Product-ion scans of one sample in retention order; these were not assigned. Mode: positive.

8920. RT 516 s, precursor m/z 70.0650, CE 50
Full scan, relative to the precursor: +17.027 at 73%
| m/z | rel. int. |
|---|---|
| 70.0484 | 21 |
| 70.0651 | 100 |

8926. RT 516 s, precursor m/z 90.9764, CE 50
| m/z | rel. int. |
|---|---|
| 363.8254 | 74 |
| 474.0253 | 100 |
| 491.9451 | 77 |
| 855.0677 | 75 |
| 937.0900 | 77 |

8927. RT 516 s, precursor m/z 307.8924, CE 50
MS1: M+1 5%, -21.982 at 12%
| m/z | rel. int. |
|---|---|
| 94.0773 | 100 |
| 101.8502 | 85 |
| 152.9378 | 72 |
| 155.1356 | 85 |
| 262.7636 | 74 |

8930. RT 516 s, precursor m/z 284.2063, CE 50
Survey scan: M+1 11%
| m/z | rel. int. |
|---|---|
| 63.6987 | 87 |
| 73.3577 | 81 |
| 81.6910 | 94 |
| 151.8870 | 100 |
| 174.3257 | 99 |

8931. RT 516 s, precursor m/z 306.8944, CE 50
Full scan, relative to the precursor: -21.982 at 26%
| m/z | rel. int. |
|---|---|
| 66.8947 | 71 |
| 197.1446 | 74 |
| 211.9317 | 100 |
| 225.0924 | 73 |
| 264.1298 | 86 |

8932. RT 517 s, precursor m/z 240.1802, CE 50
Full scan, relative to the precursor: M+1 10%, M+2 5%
| m/z | rel. int. |
|---|---|
| 51.3495 | 100 |
| 66.9465 | 95 |
| 68.9561 | 85 |
| 75.1453 | 100 |
| 102.3416 | 89 |
| 138.5383 | 90 |

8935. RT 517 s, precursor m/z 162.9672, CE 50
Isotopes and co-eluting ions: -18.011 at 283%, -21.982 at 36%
| m/z | rel. int. |
|---|---|
| 53.3274 | 97 |
| 55.4334 | 86 |
| 85.3657 | 92 |
| 106.0874 | 86 |
| 114.5292 | 88 |
| 127.1445 | 100 |

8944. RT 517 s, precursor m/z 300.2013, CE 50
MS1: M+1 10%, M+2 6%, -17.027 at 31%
| m/z | rel. int. |
|---|---|
| 57.7692 | 74 |
| 59.5356 | 90 |
| 72.5202 | 78 |
| 78.4342 | 83 |
| 86.2461 | 75 |
| 166.8358 | 86 |
| 224.2824 | 100 |
| 231.0515 | 87 |

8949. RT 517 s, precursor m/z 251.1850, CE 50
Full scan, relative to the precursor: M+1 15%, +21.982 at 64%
| m/z | rel. int. |
|---|---|
| 64.5589 | 93 |
| 68.6006 | 100 |
| 70.6989 | 96 |
| 93.4800 | 86 |
| 101.2177 | 77 |
| 177.7601 | 91 |

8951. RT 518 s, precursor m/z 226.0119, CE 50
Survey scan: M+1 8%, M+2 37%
| m/z | rel. int. |
|---|---|
| 52.8223 | 98 |
| 62.3933 | 100 |

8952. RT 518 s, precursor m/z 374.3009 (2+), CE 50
| m/z | rel. int. |
|---|---|
| 101.0611 | 80 |
| 151.0155 | 85 |
| 158.6148 | 82 |
| 247.9493 | 100 |
| 291.5939 | 94 |
| 456.2206 | 96 |
| 640.0337 | 93 |

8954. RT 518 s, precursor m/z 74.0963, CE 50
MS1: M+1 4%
| m/z | rel. int. |
|---|---|
| 46.0651 | 10 |
| 74.0964 | 100 |

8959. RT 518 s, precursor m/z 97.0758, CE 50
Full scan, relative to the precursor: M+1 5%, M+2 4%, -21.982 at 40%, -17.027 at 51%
| m/z | rel. int. |
|---|---|
| 51.8218 | 9 |
| 97.0758 | 100 |

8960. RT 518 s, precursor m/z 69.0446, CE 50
| m/z | rel. int. |
|---|---|
| 40.7534 | 9 |
| 43.4601 | 7 |
| 43.4887 | 8 |
| 46.7211 | 7 |
| 56.7365 | 7 |
| 59.5408 | 7 |
| 69.0447 | 100 |

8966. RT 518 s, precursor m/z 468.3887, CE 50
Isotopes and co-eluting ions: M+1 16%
| m/z | rel. int. |
|---|---|
| 51.5925 | 78 |
| 52.9488 | 93 |
| 56.7667 | 100 |
| 61.2302 | 78 |
| 67.4000 | 76 |
| 202.3742 | 88 |
| 328.4414 | 95 |

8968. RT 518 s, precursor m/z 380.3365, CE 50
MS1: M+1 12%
| m/z | rel. int. |
|---|---|
| 67.2890 | 94 |
| 79.2617 | 91 |
| 120.1208 | 89 |
| 214.2788 | 100 |

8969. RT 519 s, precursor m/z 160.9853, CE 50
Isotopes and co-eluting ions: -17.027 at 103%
| m/z | rel. int. |
|---|---|
| 59.9062 | 98 |
| 66.0744 | 83 |
| 67.8487 | 89 |
| 102.5367 | 100 |
| 108.9500 | 89 |

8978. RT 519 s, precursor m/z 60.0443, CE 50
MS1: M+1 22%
| m/z | rel. int. |
|---|---|
| 42.0338 | 2 |
| 43.0178 | 34 |
| 55.9501 | 1 |
| 57.9678 | 1 |
| 60.0443 | 100 |

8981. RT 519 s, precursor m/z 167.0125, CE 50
| m/z | rel. int. |
|---|---|
| 84.9597 | 100 |
| 90.0137 | 48 |
| 147.8356 | 51 |

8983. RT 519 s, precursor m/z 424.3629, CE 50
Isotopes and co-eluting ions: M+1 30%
| m/z | rel. int. |
|---|---|
| 58.4336 | 87 |
| 89.7821 | 100 |
| 100.8776 | 95 |
| 114.4355 | 94 |
| 177.2778 | 87 |
| 191.5005 | 96 |
| 353.6133 | 86 |

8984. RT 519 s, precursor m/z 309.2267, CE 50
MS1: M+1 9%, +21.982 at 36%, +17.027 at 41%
| m/z | rel. int. |
|---|---|
| 59.0492 | 100 |
| 94.9907 | 73 |
| 99.0389 | 82 |
| 191.9165 | 77 |
| 210.0710 | 69 |
| 273.2479 | 77 |
| 301.2263 | 78 |

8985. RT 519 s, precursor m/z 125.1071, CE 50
| m/z | rel. int. |
|---|---|
| 102.0798 | 17 |
| 122.8625 | 17 |
| 125.1071 | 100 |

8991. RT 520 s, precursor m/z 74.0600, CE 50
| m/z | rel. int. |
|---|---|
| 46.0651 | 100 |
| 74.0600 | 8 |

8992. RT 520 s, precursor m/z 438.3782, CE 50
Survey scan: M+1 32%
| m/z | rel. int. |
|---|---|
| 60.3114 | 69 |
| 76.7258 | 70 |
| 135.2518 | 100 |
| 355.5879 | 87 |
| 377.5493 | 94 |

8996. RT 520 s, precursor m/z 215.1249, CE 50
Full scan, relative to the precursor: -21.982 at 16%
| m/z | rel. int. |
|---|---|
| 56.3432 | 84 |
| 60.5135 | 100 |
| 68.1237 | 84 |
| 80.1673 | 90 |
| 121.6167 | 85 |
| 177.4146 | 94 |

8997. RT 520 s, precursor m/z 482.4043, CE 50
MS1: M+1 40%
| m/z | rel. int. |
|---|---|
| 94.5989 | 100 |
| 133.0855 | 83 |
| 228.2384 | 77 |

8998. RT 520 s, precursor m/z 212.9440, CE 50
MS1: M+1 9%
| m/z | rel. int. |
|---|---|
| 58.2705 | 78 |
| 60.2126 | 83 |
| 92.6550 | 99 |
| 101.9749 | 100 |
| 116.9986 | 84 |
| 119.6747 | 83 |
| 132.7992 | 99 |
| 199.2956 | 82 |

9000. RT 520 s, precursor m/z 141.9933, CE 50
| m/z | rel. int. |
|---|---|
| 41.7965 | 60 |
| 43.4512 | 54 |
| 46.1035 | 69 |
| 54.8988 | 60 |
| 55.7254 | 56 |
| 58.5566 | 58 |
| 93.4863 | 60 |
| 103.7792 | 66 |
| 118.9672 | 100 |

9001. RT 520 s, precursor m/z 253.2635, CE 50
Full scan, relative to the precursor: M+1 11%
| m/z | rel. int. |
|---|---|
| 85.0759 | 24 |
| 165.0677 | 22 |
| 246.7887 | 25 |
| 253.2646 | 100 |

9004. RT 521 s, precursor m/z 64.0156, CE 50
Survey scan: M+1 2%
| m/z | rel. int. |
|---|---|
| 50.4866 | 89 |
| 58.0841 | 100 |

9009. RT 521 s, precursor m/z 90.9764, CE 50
| m/z | rel. int. |
|---|---|
| 142.5013 | 93 |
| 158.3698 | 100 |
| 213.7887 | 77 |
| 234.8515 | 85 |
| 529.7754 | 83 |
| 534.9861 | 90 |
| 662.3120 | 88 |
| 822.5256 | 92 |

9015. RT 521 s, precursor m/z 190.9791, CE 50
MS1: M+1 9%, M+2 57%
| m/z | rel. int. |
|---|---|
| 45.4039 | 85 |
| 50.8222 | 100 |
| 51.3711 | 80 |
| 61.1332 | 90 |
| 81.8433 | 87 |
| 90.2261 | 86 |
| 95.3869 | 91 |
| 105.7225 | 87 |
| 128.9534 | 90 |
| 173.7724 | 81 |

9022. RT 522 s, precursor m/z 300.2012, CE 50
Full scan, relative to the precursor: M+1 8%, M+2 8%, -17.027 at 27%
| m/z | rel. int. |
|---|---|
| 55.6510 | 68 |
| 63.4894 | 68 |
| 65.2667 | 79 |
| 102.8216 | 72 |
| 108.0361 | 100 |

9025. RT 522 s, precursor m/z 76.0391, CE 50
| m/z | rel. int. |
|---|---|
| 41.6141 | 72 |
| 58.0652 | 94 |
| 76.0390 | 100 |

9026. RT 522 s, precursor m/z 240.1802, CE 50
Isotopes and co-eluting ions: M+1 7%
| m/z | rel. int. |
|---|---|
| 55.5088 | 88 |
| 75.8268 | 100 |
| 98.1395 | 89 |
| 111.7017 | 95 |
| 168.1522 | 99 |

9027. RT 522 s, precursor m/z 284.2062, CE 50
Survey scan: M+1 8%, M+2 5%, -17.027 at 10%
| m/z | rel. int. |
|---|---|
| 96.6596 | 81 |
| 98.7451 | 100 |
| 119.6105 | 81 |
| 196.9417 | 85 |
| 208.5024 | 84 |

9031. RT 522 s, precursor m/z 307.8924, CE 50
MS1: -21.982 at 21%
| m/z | rel. int. |
|---|---|
| 54.6287 | 100 |
| 57.7892 | 83 |
| 88.7963 | 91 |
| 91.7400 | 93 |

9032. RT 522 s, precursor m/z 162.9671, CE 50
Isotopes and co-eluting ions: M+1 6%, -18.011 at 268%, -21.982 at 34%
| m/z | rel. int. |
|---|---|
| 40.8608 | 88 |
| 46.3799 | 99 |
| 49.1241 | 100 |
| 160.8850 | 98 |

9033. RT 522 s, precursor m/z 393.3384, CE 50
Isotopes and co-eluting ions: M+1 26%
| m/z | rel. int. |
|---|---|
| 56.0605 | 24 |
| 88.9856 | 26 |
| 305.9453 | 24 |
| 322.2534 | 100 |

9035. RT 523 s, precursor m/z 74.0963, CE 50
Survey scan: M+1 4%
| m/z | rel. int. |
|---|---|
| 46.0651 | 11 |
| 74.0964 | 100 |

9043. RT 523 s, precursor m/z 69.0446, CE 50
| m/z | rel. int. |
|---|---|
| 43.7817 | 9 |
| 45.1667 | 10 |
| 46.2433 | 8 |
| 69.0446 | 100 |

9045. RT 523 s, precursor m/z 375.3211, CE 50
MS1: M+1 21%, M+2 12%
| m/z | rel. int. |
|---|---|
| 62.3450 | 97 |
| 74.8047 | 100 |
| 103.4030 | 98 |
| 104.0157 | 87 |
| 239.8629 | 94 |

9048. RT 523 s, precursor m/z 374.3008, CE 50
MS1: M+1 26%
| m/z | rel. int. |
|---|---|
| 51.4707 | 91 |
| 92.8752 | 92 |
| 100.2398 | 88 |
| 101.3914 | 84 |
| 221.6691 | 100 |
| 226.2037 | 96 |
| 228.3250 | 96 |
| 304.6412 | 94 |

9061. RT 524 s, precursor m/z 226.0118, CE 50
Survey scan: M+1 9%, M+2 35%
| m/z | rel. int. |
|---|---|
| 91.1337 | 85 |
| 101.7267 | 80 |
| 136.2831 | 100 |
| 188.3976 | 83 |

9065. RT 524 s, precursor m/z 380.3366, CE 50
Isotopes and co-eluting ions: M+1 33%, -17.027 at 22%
| m/z | rel. int. |
|---|---|
| 63.4957 | 83 |
| 89.6845 | 84 |
| 90.5360 | 91 |
| 96.8320 | 88 |
| 168.6664 | 88 |
| 226.4721 | 100 |

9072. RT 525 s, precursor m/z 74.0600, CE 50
| m/z | rel. int. |
|---|---|
| 46.0651 | 100 |
| 74.0600 | 8 |

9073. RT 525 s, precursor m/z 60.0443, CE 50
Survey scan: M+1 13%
| m/z | rel. int. |
|---|---|
| 42.0337 | 3 |
| 43.0178 | 32 |
| 50.8264 | 1 |
| 57.8899 | 1 |
| 60.0443 | 100 |

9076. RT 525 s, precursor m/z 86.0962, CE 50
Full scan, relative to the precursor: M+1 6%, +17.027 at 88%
| m/z | rel. int. |
|---|---|
| 65.2902 | 22 |
| 86.0966 | 100 |

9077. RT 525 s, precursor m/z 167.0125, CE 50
| m/z | rel. int. |
|---|---|
| 43.2760 | 44 |
| 73.1270 | 55 |
| 76.2233 | 43 |
| 81.7063 | 44 |
| 84.9597 | 100 |
| 100.8291 | 49 |
| 143.8327 | 51 |
| 165.3404 | 59 |

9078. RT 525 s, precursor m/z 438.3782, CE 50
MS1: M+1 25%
| m/z | rel. int. |
|---|---|
| 52.9111 | 79 |
| 89.0596 | 88 |
| 181.1740 | 100 |
| 350.8121 | 88 |

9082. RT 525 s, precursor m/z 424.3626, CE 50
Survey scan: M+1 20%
| m/z | rel. int. |
|---|---|
| 54.9992 | 90 |
| 237.9434 | 92 |
| 241.8970 | 100 |
| 249.7498 | 100 |

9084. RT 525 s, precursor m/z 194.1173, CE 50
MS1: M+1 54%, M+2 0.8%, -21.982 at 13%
| m/z | rel. int. |
|---|---|
| 58.0651 | 47 |
| 107.0493 | 34 |
| 135.0439 | 100 |
| 176.0702 | 9 |
| 194.1175 | 72 |

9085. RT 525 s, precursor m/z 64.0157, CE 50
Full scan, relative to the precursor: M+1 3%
| m/z | rel. int. |
|---|---|
| 44.6357 | 97 |
| 44.8832 | 100 |
| 46.4421 | 79 |
| 57.4742 | 95 |

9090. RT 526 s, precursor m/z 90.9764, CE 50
| m/z | rel. int. |
|---|---|
| 62.1566 | 97 |
| 68.0642 | 90 |
| 69.1527 | 87 |
| 82.0431 | 100 |
| 88.1788 | 92 |

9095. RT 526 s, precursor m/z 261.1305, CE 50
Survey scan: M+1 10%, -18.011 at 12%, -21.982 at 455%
| m/z | rel. int. |
|---|---|
| 50.9723 | 73 |
| 56.9829 | 85 |
| 94.1062 | 100 |
| 103.9686 | 76 |
| 130.8263 | 78 |
| 235.2616 | 78 |
| 258.1557 | 87 |
| 261.1326 | 98 |

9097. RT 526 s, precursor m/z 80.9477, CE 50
| m/z | rel. int. |
|---|---|
| 69.7503 | 100 |

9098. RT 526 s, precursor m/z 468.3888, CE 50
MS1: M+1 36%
| m/z | rel. int. |
|---|---|
| 61.0707 | 84 |
| 154.8098 | 86 |
| 160.0900 | 82 |
| 328.9293 | 100 |

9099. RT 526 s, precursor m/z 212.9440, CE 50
| m/z | rel. int. |
|---|---|
| 63.9289 | 88 |
| 95.9733 | 97 |
| 126.3954 | 84 |
| 127.9921 | 80 |
| 164.2731 | 100 |

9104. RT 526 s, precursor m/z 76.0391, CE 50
| m/z | rel. int. |
|---|---|
| 44.5162 | 89 |
| 48.6221 | 100 |
| 58.0651 | 100 |
| 76.0393 | 100 |

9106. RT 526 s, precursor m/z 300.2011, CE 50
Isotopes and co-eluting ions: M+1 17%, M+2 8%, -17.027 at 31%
| m/z | rel. int. |
|---|---|
| 77.9588 | 99 |
| 78.9939 | 90 |
| 106.9567 | 100 |
| 112.0114 | 97 |

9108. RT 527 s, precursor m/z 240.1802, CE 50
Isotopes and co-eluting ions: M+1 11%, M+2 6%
| m/z | rel. int. |
|---|---|
| 59.7712 | 92 |
| 61.7404 | 95 |
| 109.7672 | 100 |
| 112.6041 | 91 |
| 132.2419 | 92 |
| 236.4786 | 92 |

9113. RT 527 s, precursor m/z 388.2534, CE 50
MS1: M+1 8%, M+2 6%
| m/z | rel. int. |
|---|---|
| 53.2052 | 89 |
| 192.6495 | 91 |
| 201.7370 | 100 |

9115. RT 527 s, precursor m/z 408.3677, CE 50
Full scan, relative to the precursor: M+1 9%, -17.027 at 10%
| m/z | rel. int. |
|---|---|
| 60.7664 | 83 |
| 62.4151 | 100 |
| 69.2796 | 83 |
| 72.3537 | 90 |
| 98.8377 | 82 |
| 105.4750 | 86 |
| 243.4511 | 86 |

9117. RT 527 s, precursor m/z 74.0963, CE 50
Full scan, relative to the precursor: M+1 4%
| m/z | rel. int. |
|---|---|
| 46.0650 | 11 |
| 74.0963 | 100 |

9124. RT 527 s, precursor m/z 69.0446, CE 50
| m/z | rel. int. |
|---|---|
| 40.8144 | 9 |
| 45.3100 | 9 |
| 69.0447 | 100 |

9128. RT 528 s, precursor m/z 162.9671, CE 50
| m/z | rel. int. |
|---|---|
| 57.6838 | 82 |
| 58.1930 | 81 |
| 58.2573 | 88 |
| 60.7087 | 100 |
| 74.2204 | 83 |
| 82.3466 | 82 |
| 90.8624 | 91 |
| 107.3710 | 86 |

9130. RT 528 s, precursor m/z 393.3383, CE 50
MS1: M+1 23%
| m/z | rel. int. |
|---|---|
| 251.1662 | 16 |
| 322.2529 | 100 |
| 322.2958 | 16 |
| 340.7814 | 15 |

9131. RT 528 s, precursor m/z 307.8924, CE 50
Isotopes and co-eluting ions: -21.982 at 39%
| m/z | rel. int. |
|---|---|
| 88.1110 | 57 |
| 89.9153 | 67 |
| 90.9766 | 100 |
| 106.0154 | 59 |
| 260.9971 | 66 |

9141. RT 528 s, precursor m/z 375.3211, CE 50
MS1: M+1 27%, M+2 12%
| m/z | rel. int. |
|---|---|
| 54.0673 | 94 |
| 60.0243 | 100 |
| 95.0409 | 93 |
| 324.7772 | 86 |

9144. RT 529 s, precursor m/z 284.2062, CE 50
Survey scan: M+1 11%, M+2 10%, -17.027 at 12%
| m/z | rel. int. |
|---|---|
| 54.5282 | 84 |
| 83.5194 | 97 |
| 90.3930 | 100 |
| 125.2641 | 87 |
| 159.6491 | 96 |
| 277.9408 | 89 |

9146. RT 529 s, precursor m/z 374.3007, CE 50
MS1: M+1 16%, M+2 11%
| m/z | rel. int. |
|---|---|
| 59.5381 | 90 |
| 87.4655 | 88 |
| 92.7106 | 97 |
| 198.7355 | 100 |
| 228.6806 | 88 |
| 270.3508 | 93 |
| 328.7908 | 88 |

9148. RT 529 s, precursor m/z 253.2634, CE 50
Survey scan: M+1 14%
| m/z | rel. int. |
|---|---|
| 50.0769 | 31 |
| 110.1245 | 23 |
| 122.9346 | 27 |
| 253.2643 | 100 |

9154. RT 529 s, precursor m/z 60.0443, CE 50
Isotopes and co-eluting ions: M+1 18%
| m/z | rel. int. |
|---|---|
| 42.0337 | 2 |
| 43.0178 | 40 |
| 43.6408 | 1 |
| 54.3792 | 1 |
| 60.0443 | 100 |

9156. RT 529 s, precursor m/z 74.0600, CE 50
| m/z | rel. int. |
|---|---|
| 46.0651 | 100 |
| 74.0600 | 7 |

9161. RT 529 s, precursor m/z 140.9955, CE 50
| m/z | rel. int. |
|---|---|
| 48.0394 | 51 |
| 58.9327 | 96 |
| 117.9700 | 100 |

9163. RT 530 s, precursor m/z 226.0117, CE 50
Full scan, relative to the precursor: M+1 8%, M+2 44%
| m/z | rel. int. |
|---|---|
| 53.3837 | 100 |
| 58.1905 | 82 |
| 65.4825 | 79 |
| 78.1505 | 75 |

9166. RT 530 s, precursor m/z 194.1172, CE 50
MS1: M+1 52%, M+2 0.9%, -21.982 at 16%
| m/z | rel. int. |
|---|---|
| 58.0652 | 29 |
| 107.0492 | 25 |
| 135.0440 | 100 |
| 194.1178 | 80 |

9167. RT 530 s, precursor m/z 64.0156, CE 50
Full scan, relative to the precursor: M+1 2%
| m/z | rel. int. |
|---|---|
| 40.9102 | 67 |
| 41.6291 | 64 |
| 41.7460 | 100 |
| 47.8985 | 69 |
| 49.7857 | 73 |

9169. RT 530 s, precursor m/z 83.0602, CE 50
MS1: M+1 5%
| m/z | rel. int. |
|---|---|
| 42.0338 | 100 |
| 83.0604 | 35 |

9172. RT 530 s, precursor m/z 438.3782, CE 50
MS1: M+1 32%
| m/z | rel. int. |
|---|---|
| 80.4699 | 95 |
| 118.3544 | 90 |
| 136.4602 | 88 |
| 154.5368 | 89 |
| 209.5289 | 100 |
| 212.3900 | 91 |
| 280.7540 | 88 |

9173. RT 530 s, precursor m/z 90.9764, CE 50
| m/z | rel. int. |
|---|---|
| 41.0775 | 98 |
| 41.6476 | 86 |
| 42.9023 | 100 |
| 55.3692 | 87 |
| 59.1097 | 83 |

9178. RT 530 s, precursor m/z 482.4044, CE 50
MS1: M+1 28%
| m/z | rel. int. |
|---|---|
| 54.0156 | 73 |
| 89.0595 | 76 |
| 133.0860 | 100 |
| 250.3086 | 74 |
| 311.8102 | 68 |

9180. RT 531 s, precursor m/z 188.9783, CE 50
| m/z | rel. int. |
|---|---|
| 48.0481 | 78 |
| 68.9306 | 84 |
| 142.7016 | 100 |
| 169.6136 | 88 |

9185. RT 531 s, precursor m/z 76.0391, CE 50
| m/z | rel. int. |
|---|---|
| 61.0187 | 65 |
| 72.5499 | 69 |
| 76.0395 | 100 |

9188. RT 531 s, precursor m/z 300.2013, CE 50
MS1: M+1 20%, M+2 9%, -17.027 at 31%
| m/z | rel. int. |
|---|---|
| 58.0997 | 95 |
| 62.6955 | 76 |
| 72.2724 | 78 |
| 73.2814 | 94 |
| 194.5622 | 100 |

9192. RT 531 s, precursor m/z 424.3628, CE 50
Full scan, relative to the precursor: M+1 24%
| m/z | rel. int. |
|---|---|
| 56.6955 | 88 |
| 61.0340 | 84 |
| 89.0598 | 88 |
| 100.2910 | 98 |
| 219.0927 | 100 |

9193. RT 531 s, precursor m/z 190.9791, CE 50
| m/z | rel. int. |
|---|---|
| 61.2493 | 88 |
| 78.1471 | 100 |
| 108.0850 | 94 |
| 185.0229 | 96 |

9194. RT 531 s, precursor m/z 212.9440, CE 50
| m/z | rel. int. |
|---|---|
| 53.6488 | 85 |
| 54.6076 | 81 |
| 94.9083 | 100 |
| 100.8303 | 87 |
| 171.7209 | 82 |

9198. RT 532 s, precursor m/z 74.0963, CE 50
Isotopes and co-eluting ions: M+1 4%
| m/z | rel. int. |
|---|---|
| 46.0651 | 11 |
| 74.0964 | 100 |

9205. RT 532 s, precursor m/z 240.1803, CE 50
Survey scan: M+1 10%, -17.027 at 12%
| m/z | rel. int. |
|---|---|
| 52.4709 | 100 |
| 120.8715 | 95 |
| 134.5497 | 95 |

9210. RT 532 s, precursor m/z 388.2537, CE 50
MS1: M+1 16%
| m/z | rel. int. |
|---|---|
| 74.2927 | 91 |
| 79.8555 | 91 |
| 94.5312 | 93 |
| 141.3544 | 97 |
| 252.0506 | 100 |

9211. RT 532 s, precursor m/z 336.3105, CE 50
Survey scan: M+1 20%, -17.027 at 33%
| m/z | rel. int. |
|---|---|
| 54.9197 | 92 |
| 60.3987 | 83 |
| 77.6371 | 91 |
| 108.5821 | 92 |
| 124.0245 | 100 |
| 176.7759 | 94 |

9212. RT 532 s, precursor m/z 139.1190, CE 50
| m/z | rel. int. |
|---|---|
| 42.0339 | 60 |
| 70.0652 | 47 |
| 92.1102 | 100 |
| 97.0760 | 37 |
| 98.0967 | 38 |
| 111.0919 | 85 |
| 121.0403 | 32 |

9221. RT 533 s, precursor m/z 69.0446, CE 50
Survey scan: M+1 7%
| m/z | rel. int. |
|---|---|
| 48.3359 | 9 |
| 50.0273 | 9 |
| 59.2200 | 8 |
| 64.3991 | 10 |
| 69.0448 | 100 |

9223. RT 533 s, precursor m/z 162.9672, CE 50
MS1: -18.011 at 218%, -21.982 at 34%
| m/z | rel. int. |
|---|---|
| 52.5644 | 100 |
| 116.8722 | 76 |

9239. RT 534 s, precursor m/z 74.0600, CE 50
| m/z | rel. int. |
|---|---|
| 46.0651 | 100 |
| 74.0600 | 9 |

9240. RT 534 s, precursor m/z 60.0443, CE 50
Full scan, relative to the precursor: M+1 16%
| m/z | rel. int. |
|---|---|
| 42.0337 | 3 |
| 43.0178 | 33 |
| 53.9477 | 1 |
| 60.0443 | 100 |

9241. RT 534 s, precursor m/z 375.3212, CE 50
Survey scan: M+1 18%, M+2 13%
| m/z | rel. int. |
|---|---|
| 51.1920 | 100 |
| 77.1070 | 96 |
| 284.8173 | 90 |

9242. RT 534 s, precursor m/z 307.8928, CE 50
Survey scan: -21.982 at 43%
| m/z | rel. int. |
|---|---|
| 55.1852 | 88 |
| 55.5828 | 78 |
| 72.0759 | 92 |
| 79.5107 | 100 |
| 227.4688 | 99 |

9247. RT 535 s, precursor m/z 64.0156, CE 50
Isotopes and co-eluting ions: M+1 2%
| m/z | rel. int. |
|---|---|
| 56.3594 | 100 |

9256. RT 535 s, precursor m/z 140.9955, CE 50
| m/z | rel. int. |
|---|---|
| 58.9329 | 56 |
| 63.5818 | 33 |
| 64.8582 | 36 |
| 93.6433 | 44 |
| 94.0372 | 41 |
| 117.9700 | 100 |
| 119.1657 | 33 |

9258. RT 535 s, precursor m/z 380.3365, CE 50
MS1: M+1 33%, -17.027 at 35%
| m/z | rel. int. |
|---|---|
| 63.1763 | 90 |
| 80.9063 | 100 |
| 136.5611 | 94 |
| 159.2998 | 96 |
| 182.7722 | 95 |

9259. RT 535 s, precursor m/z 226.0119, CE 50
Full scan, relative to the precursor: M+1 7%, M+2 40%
| m/z | rel. int. |
|---|---|
| 66.5845 | 78 |
| 67.4798 | 92 |
| 121.7454 | 92 |
| 174.4418 | 100 |
| 213.6325 | 87 |

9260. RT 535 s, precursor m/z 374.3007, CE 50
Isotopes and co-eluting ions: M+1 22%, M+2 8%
| m/z | rel. int. |
|---|---|
| 53.0075 | 93 |
| 56.7874 | 91 |
| 68.8344 | 93 |
| 84.3295 | 100 |
| 211.8484 | 91 |

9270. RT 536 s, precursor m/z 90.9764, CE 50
| m/z | rel. int. |
|---|---|
| 50.2238 | 100 |
| 82.3806 | 100 |

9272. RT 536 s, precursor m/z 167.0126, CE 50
| m/z | rel. int. |
|---|---|
| 46.1775 | 42 |
| 52.6049 | 43 |
| 53.2137 | 50 |
| 60.1778 | 36 |
| 84.9597 | 100 |
| 100.9333 | 37 |

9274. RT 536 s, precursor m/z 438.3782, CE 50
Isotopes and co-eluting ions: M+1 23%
| m/z | rel. int. |
|---|---|
| 89.0597 | 100 |
| 278.7947 | 62 |
| 282.8051 | 63 |
| 382.9074 | 72 |

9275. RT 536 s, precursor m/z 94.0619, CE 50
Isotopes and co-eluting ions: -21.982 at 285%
| m/z | rel. int. |
|---|---|
| 46.0941 | 19 |
| 47.0532 | 100 |
| 51.6949 | 22 |
| 66.9848 | 18 |
| 73.2251 | 18 |
| 94.0650 | 43 |

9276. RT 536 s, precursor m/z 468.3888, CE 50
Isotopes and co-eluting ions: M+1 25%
| m/z | rel. int. |
|---|---|
| 71.0076 | 100 |
| 79.5311 | 84 |
| 110.2693 | 91 |
| 318.2744 | 88 |
| 385.8812 | 97 |

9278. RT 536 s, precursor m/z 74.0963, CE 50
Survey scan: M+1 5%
| m/z | rel. int. |
|---|---|
| 46.0651 | 12 |
| 74.0964 | 100 |

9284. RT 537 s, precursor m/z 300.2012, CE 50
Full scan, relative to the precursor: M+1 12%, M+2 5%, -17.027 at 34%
| m/z | rel. int. |
|---|---|
| 66.6032 | 94 |
| 94.5531 | 100 |
| 103.0548 | 87 |
| 103.5616 | 87 |
| 244.6945 | 100 |

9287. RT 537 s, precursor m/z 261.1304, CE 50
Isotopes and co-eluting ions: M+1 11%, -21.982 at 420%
| m/z | rel. int. |
|---|---|
| 52.7462 | 58 |
| 92.5361 | 61 |
| 150.5903 | 59 |
| 261.1328 | 100 |

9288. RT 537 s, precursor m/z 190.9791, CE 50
| m/z | rel. int. |
|---|---|
| 89.0594 | 94 |
| 97.5788 | 100 |
| 112.8167 | 83 |
| 128.9833 | 79 |
| 144.8342 | 76 |

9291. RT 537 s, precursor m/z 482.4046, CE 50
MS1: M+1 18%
| m/z | rel. int. |
|---|---|
| 66.4140 | 92 |
| 72.1091 | 83 |
| 89.0600 | 82 |
| 96.2970 | 100 |
| 106.7331 | 79 |
| 136.3255 | 88 |
| 172.3435 | 81 |
| 327.3993 | 80 |

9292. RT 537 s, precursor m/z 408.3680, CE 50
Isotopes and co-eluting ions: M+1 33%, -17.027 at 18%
| m/z | rel. int. |
|---|---|
| 60.1074 | 89 |
| 75.1249 | 97 |
| 391.3637 | 100 |

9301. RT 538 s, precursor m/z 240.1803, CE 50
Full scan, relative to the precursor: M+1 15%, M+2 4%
| m/z | rel. int. |
|---|---|
| 50.3457 | 78 |
| 58.2842 | 86 |
| 91.2119 | 100 |
| 166.9442 | 86 |

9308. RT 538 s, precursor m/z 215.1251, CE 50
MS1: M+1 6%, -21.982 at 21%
| m/z | rel. int. |
|---|---|
| 52.2486 | 93 |
| 55.4828 | 100 |
| 68.6752 | 92 |
| 179.6966 | 96 |
| 212.2592 | 90 |

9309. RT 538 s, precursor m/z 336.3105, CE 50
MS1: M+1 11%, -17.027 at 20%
| m/z | rel. int. |
|---|---|
| 64.5550 | 100 |
| 92.6569 | 93 |
| 122.3771 | 90 |
| 184.4558 | 90 |
| 230.2923 | 98 |

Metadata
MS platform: Thermo Orbitrap Exploris 240
Run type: blank
Dataset: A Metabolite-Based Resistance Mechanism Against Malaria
